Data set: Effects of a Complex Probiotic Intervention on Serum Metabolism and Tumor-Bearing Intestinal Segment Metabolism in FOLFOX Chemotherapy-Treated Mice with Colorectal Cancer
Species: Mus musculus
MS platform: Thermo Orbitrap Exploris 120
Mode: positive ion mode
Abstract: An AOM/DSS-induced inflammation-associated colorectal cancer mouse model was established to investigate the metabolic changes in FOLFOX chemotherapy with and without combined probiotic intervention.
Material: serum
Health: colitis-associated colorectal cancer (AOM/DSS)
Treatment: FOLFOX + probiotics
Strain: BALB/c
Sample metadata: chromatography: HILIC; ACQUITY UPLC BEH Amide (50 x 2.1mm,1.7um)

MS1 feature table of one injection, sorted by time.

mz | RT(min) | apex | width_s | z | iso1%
143.082 | 2.23 | 4.2e5 | 32 | - | -
458.348 | 2.23 | 3.6e5 | 3 | 1 | 25
97.076 | 2.23 | 3.5e5 | 34 | - | -
139.048 | 2.23 | 2.1e5 | 25 | - | -
356.243 | 2.23 | 2.0e5 | 3 | - | -
376.142 | 2.23 | 8.9e4 | 5 | - | -
576.330 | 2.23 | 8.0e4 | 3 | - | -
100.022 | 2.23 | 7.1e4 | 4 | - | -
202.098 | 2.23 | 5.9e4 | 3 | - | -
180.102 | 2.24 | 3.2e5 | 4 | - | -
112.059 | 2.24 | 3.2e5 | 12 | - | -
804.487 | 2.24 | 1.2e5 | 9 | 2 | 77
198.113 | 2.24 | 7.0e4 | 9 | - | -
185.071 | 2.24 | 6.5e4 | 6 | - | -
330.227 | 2.25 | 1.0e6 | 4 | 1 | 17
160.133 | 2.25 | 6.2e5 | 4 | - | -
510.319 | 2.25 | 3.2e5 | 4 | - | -
130.098 | 2.25 | 3.0e5 | 12 | - | -
318.210 | 2.25 | 2.5e5 | 4 | - | -
456.332 | 2.25 | 1.9e5 | 4 | - | -
782.475 | 2.25 | 1.6e5 | 10 | - | -
385.343 | 2.25 | 1.5e5 | 3 | - | -
527.661 | 2.25 | 9.7e4 | 6 | 3 | 98
734.570 | 2.25 | 6.3e4 | 7 | - | -
430.316 | 2.26 | 4.2e5 | 4 | - | -
508.303 | 2.26 | 2.1e5 | 2 | - | -
538.387 | 2.26 | 2.0e5 | 3 | - | -
272.186 | 2.26 | 1.4e5 | 5 | - | -
512.174 | 2.26 | 1.2e5 | 4 | - | -
557.012 | 2.26 | 1.2e5 | 6 | 3 | 110
114.128 | 2.26 | 1.1e5 | 4 | - | -
202.180 | 2.26 | 7.2e4 | 29 | - | -
170.129 | 2.26 | 7.2e4 | 10 | - | -
348.066 | 2.26 | 6.8e4 | 3 | - | -
218.139 | 2.26 | 6.4e4 | 3 | - | -
772.585 | 2.26 | 6.4e4 | 5 | - | -
302.146 | 2.26 | 6.3e4 | 3 | - | -
88.112 | 2.26 | 5.8e4 | 19 | - | -
108.056 | 2.27 | 3.5e6 | 24 | 1 | 6
220.137 | 2.27 | 3.1e6 | 3 | 1 | 10
